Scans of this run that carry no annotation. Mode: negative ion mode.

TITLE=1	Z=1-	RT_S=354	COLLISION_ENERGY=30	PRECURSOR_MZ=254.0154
         m/e           RA
-------------------------
      61.987          999
END

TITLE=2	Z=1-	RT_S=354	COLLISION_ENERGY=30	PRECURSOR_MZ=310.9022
         m/e           RA
-------------------------
     274.881          999
     292.892          571
END

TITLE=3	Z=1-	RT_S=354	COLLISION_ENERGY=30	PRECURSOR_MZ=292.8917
         m/e           RA
-------------------------
     232.925          170
     274.881          999
     292.892          225
END

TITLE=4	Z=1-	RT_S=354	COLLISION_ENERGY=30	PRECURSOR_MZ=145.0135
         m/e           RA
-------------------------
      71.013          645
      83.013          241
      99.081          310
     101.060          250
     115.003          927
     118.071          250
     121.063          242
     127.003          250
     145.014          999
END

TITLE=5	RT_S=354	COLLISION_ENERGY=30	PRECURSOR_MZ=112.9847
         m/e           RA
-------------------------
      68.995          999
     112.985           64
END

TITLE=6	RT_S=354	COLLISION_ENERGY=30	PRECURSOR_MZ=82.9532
         m/e           RA
-------------------------
      66.958           35
      82.953          999
END

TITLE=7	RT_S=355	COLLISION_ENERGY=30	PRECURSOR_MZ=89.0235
         m/e           RA
-------------------------
      60.992            7
      62.002            9
      71.013           19
      80.994            7
      87.008           16
      89.023          999
END

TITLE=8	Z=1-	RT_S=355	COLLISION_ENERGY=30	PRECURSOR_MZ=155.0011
         m/e           RA
-------------------------
      59.013          999
END

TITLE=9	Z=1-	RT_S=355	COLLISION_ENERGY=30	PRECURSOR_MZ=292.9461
         m/e           RA
-------------------------
     232.925          183
     274.881          999
END

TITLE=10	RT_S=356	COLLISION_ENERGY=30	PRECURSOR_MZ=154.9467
         m/e           RA
-------------------------
      59.013          999
     154.947          283
END

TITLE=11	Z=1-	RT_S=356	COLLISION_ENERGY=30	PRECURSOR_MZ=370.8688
         m/e           RA
-------------------------
     274.881           15
     292.892           17
     352.858          150
     370.869          999
END

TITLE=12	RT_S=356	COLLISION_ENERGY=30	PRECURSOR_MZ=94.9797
         m/e           RA
-------------------------
      76.969          999
      79.956           65
      94.980          669
END

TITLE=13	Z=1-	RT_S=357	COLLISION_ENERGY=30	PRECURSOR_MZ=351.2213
         m/e           RA
-------------------------
     176.929           42
     194.939           38
     255.233          999
     269.212           43
     269.249           63
     273.195           41
     274.881           54
     292.891           52
     332.845           90
     351.218           31
END

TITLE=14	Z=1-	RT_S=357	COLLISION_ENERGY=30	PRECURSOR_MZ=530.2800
         m/e           RA
-------------------------
     132.922           26
     148.103           25
     155.182           23
     199.950           28
     326.303           25
     413.824           46
     530.280          999
END

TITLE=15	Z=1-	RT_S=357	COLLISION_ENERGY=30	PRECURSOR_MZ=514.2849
         m/e           RA
-------------------------
     513.535            6
     514.285          999
END

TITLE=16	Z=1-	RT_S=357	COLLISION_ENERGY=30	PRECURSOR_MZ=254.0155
         m/e           RA
-------------------------
      61.987          999
END

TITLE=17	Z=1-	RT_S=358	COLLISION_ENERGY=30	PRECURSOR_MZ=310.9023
         m/e           RA
-------------------------
     274.881          999
     292.892          560
END

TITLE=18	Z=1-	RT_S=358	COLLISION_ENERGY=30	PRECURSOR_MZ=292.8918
         m/e           RA
-------------------------
     232.925          174
     274.881          999
     292.892          233
END

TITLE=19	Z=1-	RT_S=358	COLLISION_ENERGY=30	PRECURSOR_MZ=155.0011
         m/e           RA
-------------------------
      59.013          999
END

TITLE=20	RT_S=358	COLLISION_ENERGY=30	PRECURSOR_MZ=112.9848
         m/e           RA
-------------------------
      68.995          999
     112.985           74
END

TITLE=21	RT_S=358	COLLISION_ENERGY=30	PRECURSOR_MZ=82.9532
         m/e           RA
-------------------------
      66.958           39
      82.953          999
END

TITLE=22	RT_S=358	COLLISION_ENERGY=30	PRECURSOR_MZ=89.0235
         m/e           RA
-------------------------
      50.940            7
      60.992           10
      71.013           21
      87.008           19
      89.023          999
END

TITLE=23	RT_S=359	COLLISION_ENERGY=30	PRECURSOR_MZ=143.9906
         m/e           RA
-------------------------
      50.032           46
      61.987          999
      74.024          463
     100.076           58
     103.128           46
END

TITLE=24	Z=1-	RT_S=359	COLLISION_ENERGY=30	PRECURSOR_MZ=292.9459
         m/e           RA
-------------------------
     232.925          196
     274.881          999
END

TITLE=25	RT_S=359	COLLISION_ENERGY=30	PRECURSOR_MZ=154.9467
         m/e           RA
-------------------------
      59.013          999
     154.947          273
END

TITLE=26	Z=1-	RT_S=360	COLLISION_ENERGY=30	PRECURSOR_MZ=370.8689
         m/e           RA
-------------------------
     274.881           16
     292.892           17
     352.858          151
     370.869          999
END

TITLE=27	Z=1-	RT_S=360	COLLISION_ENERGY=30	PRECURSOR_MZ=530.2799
         m/e           RA
-------------------------
     100.042           21
     121.117           23
     413.824           46
     485.486           27
     530.280          999
END

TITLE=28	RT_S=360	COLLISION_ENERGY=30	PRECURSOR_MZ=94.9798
         m/e           RA
-------------------------
      76.969          999
      79.956           67
      94.980          692
END

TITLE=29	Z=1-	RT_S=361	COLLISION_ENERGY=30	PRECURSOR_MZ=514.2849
         m/e           RA
-------------------------
     514.285          999
END

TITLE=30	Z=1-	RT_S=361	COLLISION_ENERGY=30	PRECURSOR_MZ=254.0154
         m/e           RA
-------------------------
      61.987          999
END

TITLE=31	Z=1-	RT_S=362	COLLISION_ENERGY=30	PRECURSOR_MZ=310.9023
         m/e           RA
-------------------------
     274.881          999
     292.892          559
END

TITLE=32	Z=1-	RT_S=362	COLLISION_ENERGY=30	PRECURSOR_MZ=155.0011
         m/e           RA
-------------------------
      59.013          999
END

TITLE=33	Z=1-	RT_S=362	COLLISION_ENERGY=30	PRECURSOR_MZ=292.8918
         m/e           RA
-------------------------
     232.925          179
     274.881          999
     292.892          233
END

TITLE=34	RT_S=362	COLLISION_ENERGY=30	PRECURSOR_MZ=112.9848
         m/e           RA
-------------------------
      68.995          999
     112.985           76
END

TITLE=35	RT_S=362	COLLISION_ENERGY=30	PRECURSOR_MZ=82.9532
         m/e           RA
-------------------------
      66.958           36
      82.953          999
END

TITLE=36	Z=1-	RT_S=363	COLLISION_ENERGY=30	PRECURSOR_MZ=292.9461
         m/e           RA
-------------------------
     232.925          192
     274.881          999
END

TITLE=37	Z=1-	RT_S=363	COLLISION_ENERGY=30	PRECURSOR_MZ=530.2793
         m/e           RA
-------------------------
      85.979           28
     103.911           28
     109.111           26
     144.982           25
     271.211           27
     310.923           26
     355.976           25
     379.973           25
     413.824           32
     530.280          999
END

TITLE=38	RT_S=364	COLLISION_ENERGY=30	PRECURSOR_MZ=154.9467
         m/e           RA
-------------------------
      59.013          999
     154.947          275
END

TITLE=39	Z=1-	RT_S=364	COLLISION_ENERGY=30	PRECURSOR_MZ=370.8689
         m/e           RA
-------------------------
     274.881           16
     292.892           16
     352.858          166
     370.869          999
END

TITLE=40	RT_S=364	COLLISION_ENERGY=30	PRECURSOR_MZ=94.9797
         m/e           RA
-------------------------
      76.969          999
      79.956           60
      94.980          650
END

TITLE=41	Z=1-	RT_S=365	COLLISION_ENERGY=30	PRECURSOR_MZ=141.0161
         m/e           RA
-------------------------
      59.013          999
     110.109           42
     121.117           55
     141.020          568
END

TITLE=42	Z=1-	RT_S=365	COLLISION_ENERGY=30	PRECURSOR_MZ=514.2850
         m/e           RA
-------------------------
     513.535            5
     514.285          999
END

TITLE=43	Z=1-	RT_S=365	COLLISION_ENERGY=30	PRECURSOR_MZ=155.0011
         m/e           RA
-------------------------
      59.013          999
END

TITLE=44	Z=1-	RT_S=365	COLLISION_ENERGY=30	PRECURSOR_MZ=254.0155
         m/e           RA
-------------------------
      61.987          999
END

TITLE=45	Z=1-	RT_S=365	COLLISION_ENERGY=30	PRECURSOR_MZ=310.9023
         m/e           RA
-------------------------
     274.881          999
     292.892          549
END

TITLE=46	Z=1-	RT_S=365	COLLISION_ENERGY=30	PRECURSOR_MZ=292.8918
         m/e           RA
-------------------------
     232.925          194
     274.881          999
     292.892          231
END

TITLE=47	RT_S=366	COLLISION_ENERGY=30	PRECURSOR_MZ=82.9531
         m/e           RA
-------------------------
      66.958           39
      82.953          999
END

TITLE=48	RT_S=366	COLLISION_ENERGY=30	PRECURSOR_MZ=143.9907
         m/e           RA
-------------------------
      61.987          999
      74.024          737
     100.076          111
END

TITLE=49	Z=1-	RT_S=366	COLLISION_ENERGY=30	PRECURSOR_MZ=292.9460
         m/e           RA
-------------------------
     232.925          186
     274.881          999
END

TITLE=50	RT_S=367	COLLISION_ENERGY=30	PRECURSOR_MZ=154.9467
         m/e           RA
-------------------------
      59.013          999
     154.947          270
END

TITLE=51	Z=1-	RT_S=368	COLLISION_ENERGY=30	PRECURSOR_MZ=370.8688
         m/e           RA
-------------------------
     274.881           17
     292.892           15
     352.858          153
     370.869          999
END

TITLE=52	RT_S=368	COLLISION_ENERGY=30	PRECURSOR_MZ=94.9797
         m/e           RA
-------------------------
      76.969          999
      79.956           61
      94.980          689
END

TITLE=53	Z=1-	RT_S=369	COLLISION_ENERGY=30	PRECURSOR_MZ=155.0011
         m/e           RA
-------------------------
      59.013          999
END

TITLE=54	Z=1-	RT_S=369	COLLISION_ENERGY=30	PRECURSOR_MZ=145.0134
         m/e           RA
-------------------------
      51.031          287
      54.946          317
      71.013          854
      74.024          709
      87.873          307
      91.073          315
     101.060          331
     110.971          330
     115.003          984
     145.014          999
END

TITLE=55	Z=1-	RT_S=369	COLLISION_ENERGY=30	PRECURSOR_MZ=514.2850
         m/e           RA
-------------------------
     226.949            5
     514.285          999
END

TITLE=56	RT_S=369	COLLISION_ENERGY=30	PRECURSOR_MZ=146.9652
         m/e           RA
-------------------------
      61.987          999
END

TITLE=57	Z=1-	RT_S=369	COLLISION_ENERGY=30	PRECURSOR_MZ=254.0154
         m/e           RA
-------------------------
      61.987          999
END

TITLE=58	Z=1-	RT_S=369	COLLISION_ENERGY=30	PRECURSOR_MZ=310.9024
         m/e           RA
-------------------------
     274.881          999
     292.892          582
END

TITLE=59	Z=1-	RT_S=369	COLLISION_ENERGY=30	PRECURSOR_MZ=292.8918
         m/e           RA
-------------------------
     232.925          172
     274.881          999
     292.892          225
END

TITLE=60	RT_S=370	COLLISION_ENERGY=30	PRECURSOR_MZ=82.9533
         m/e           RA
-------------------------
      66.958           38
      82.953          999
END

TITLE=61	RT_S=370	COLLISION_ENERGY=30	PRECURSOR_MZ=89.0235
         m/e           RA
-------------------------
      52.932            7
      62.003            7
      63.913            7
      71.013           24
      82.053            6
      87.008           17
      89.024          999
END

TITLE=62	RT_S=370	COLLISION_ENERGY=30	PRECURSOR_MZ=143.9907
         m/e           RA
-------------------------
      54.080           54
      61.987          999
      74.024          530
END

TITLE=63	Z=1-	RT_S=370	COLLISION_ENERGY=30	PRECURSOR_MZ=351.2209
         m/e           RA
-------------------------
     176.929           43
     194.940           32
     255.233          999
     269.212           47
     269.249           59
     274.881           33
     292.892           50
     332.845           59
END

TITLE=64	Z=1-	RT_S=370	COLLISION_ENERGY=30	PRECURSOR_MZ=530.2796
         m/e           RA
-------------------------
      87.928           22
      93.918           20
     162.850           23
     424.091           25
     468.329           24
     530.280          999
END

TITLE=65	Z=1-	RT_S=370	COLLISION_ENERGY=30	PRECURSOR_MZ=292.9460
         m/e           RA
-------------------------
     232.925          169
     274.881          999
END

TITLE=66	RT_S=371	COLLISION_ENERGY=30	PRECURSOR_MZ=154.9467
         m/e           RA
-------------------------
      59.013          999
     154.947          280
END

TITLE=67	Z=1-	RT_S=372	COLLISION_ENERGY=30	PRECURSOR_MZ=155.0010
         m/e           RA
-------------------------
      59.013          999
END

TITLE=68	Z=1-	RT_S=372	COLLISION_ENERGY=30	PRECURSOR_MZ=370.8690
         m/e           RA
-------------------------
     274.881           15
     292.892           18
     352.858          163
     370.869          999
END

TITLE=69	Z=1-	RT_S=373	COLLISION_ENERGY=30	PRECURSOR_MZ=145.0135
         m/e           RA
-------------------------
      59.013          460
      62.884          276
      71.013          751
      74.024          412
      74.099          281
      89.884          287
     112.940          302
     115.003          705
     121.116          352
     145.014          999
END

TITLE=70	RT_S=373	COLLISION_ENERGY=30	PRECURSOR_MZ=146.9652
         m/e           RA
-------------------------
      61.987          999
END

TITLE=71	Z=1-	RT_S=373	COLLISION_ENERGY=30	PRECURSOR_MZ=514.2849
         m/e           RA
-------------------------
     514.285          999
END

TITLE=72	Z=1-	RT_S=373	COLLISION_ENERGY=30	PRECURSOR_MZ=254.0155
         m/e           RA
-------------------------
      61.987          999
END

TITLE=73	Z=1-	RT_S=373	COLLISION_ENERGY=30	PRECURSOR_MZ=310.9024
         m/e           RA
-------------------------
     274.881          999
     292.892          588
END

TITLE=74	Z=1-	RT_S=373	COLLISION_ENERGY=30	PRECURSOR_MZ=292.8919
         m/e           RA
-------------------------
     232.925          167
     274.881          999
     292.892          227
END

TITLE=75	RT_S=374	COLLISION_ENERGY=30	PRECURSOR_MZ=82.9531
         m/e           RA
-------------------------
      66.958           36
      82.953          999
END

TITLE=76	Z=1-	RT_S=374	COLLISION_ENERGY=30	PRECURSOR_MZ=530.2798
         m/e           RA
-------------------------
      80.981           18
     233.775           22
     234.099           22
     247.222           22
     314.875           27
     413.826           31
     419.814           22
     435.404           18
     530.280          999
END

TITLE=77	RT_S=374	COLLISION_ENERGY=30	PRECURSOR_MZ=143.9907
         m/e           RA
-------------------------
      61.987          999
      74.024          622
END

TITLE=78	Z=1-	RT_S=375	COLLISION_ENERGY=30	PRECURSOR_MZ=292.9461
         m/e           RA
-------------------------
     232.925          171
     274.881          999
END

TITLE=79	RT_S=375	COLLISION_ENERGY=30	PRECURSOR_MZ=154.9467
         m/e           RA
-------------------------
      59.013          999
     154.947          266
END

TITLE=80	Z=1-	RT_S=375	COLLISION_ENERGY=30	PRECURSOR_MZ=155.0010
         m/e           RA
-------------------------
      59.013          999
     136.936           42
END

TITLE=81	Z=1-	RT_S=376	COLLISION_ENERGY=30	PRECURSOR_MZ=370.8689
         m/e           RA
-------------------------
     274.881           18
     292.892           18
     352.858          156
     370.869          999
END

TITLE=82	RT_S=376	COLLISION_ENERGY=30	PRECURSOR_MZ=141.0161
         m/e           RA
-------------------------
      59.013          999
      86.046           40
     130.030           41
     136.981           38
     141.020          433
END

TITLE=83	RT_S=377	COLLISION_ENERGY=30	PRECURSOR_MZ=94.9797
         m/e           RA
-------------------------
      76.969          999
      79.956           75
      94.980          670
END

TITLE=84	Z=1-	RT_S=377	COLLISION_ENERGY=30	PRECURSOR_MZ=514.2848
         m/e           RA
-------------------------
     513.533            5
     514.285          999
END

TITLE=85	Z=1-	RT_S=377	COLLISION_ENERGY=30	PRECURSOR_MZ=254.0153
         m/e           RA
-------------------------
      61.987          999
END

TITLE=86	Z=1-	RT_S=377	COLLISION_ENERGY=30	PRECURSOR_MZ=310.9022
         m/e           RA
-------------------------
     274.881          999
     292.892          551
END

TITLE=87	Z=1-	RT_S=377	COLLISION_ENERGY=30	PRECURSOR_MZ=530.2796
         m/e           RA
-------------------------
      84.083           19
     103.098           18
     104.943           21
     225.169           18
     226.865           26
     300.037           33
     317.016           18
     353.996           23
     512.001           23
     530.280          999
END

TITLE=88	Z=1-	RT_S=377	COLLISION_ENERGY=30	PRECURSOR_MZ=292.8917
         m/e           RA
-------------------------
     232.925          184
     274.881          999
     292.892          232
END

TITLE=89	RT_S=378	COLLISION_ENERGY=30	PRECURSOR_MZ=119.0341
         m/e           RA
-------------------------
      59.013          286
      78.967          234
      79.956          999
      96.983          222
END

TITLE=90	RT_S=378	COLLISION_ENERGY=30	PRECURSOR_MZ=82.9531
         m/e           RA
-------------------------
      66.958           36
      82.953          999
END

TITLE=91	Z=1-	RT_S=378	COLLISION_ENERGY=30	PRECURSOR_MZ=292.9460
         m/e           RA
-------------------------
     232.925          189
     274.881          999
END

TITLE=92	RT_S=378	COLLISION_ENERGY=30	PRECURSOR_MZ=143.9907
         m/e           RA
-------------------------
      61.987          999
      74.024          709
     100.076           92
     121.992          100
END

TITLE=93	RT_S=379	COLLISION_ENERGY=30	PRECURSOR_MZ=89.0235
         m/e           RA
-------------------------
      54.991           10
      62.003           13
      66.928            7
      71.013           10
      87.008           24
      89.023          999
END

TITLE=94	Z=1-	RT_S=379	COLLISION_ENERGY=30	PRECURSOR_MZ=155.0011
         m/e           RA
-------------------------
      59.013          999
END

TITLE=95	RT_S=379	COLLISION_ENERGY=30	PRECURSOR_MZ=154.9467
         m/e           RA
-------------------------
      59.013          999
     154.947          277
END

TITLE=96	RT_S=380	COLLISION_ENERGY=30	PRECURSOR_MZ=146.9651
         m/e           RA
-------------------------
      61.987          999
END

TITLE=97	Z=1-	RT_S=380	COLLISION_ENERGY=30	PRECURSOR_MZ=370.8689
         m/e           RA
-------------------------
     274.881           15
     292.892           19
     352.858          159
     370.869          999
END

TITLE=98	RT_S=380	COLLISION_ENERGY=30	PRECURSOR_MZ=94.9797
         m/e           RA
-------------------------
      76.969          999
      79.956           71
      94.980          665
END

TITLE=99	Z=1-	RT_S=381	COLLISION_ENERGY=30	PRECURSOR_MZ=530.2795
         m/e           RA
-------------------------
      52.076           20
     121.118           22
     166.966           22
     300.057           32
     313.350           26
     413.823           27
     530.280          999
END

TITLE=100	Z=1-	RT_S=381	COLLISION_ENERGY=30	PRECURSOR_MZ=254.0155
         m/e           RA
-------------------------
      61.987          999
END

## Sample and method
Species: Mus musculus
Acquired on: Thermo Q Exactive HF-X Orbitrap
This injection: genotype: hepatic Pptc7 knockout; material: Liver; method: HILIC negative mode; treatment: fasting 18 h; extract: acetonitrile/methanol/water 4/4/2
Data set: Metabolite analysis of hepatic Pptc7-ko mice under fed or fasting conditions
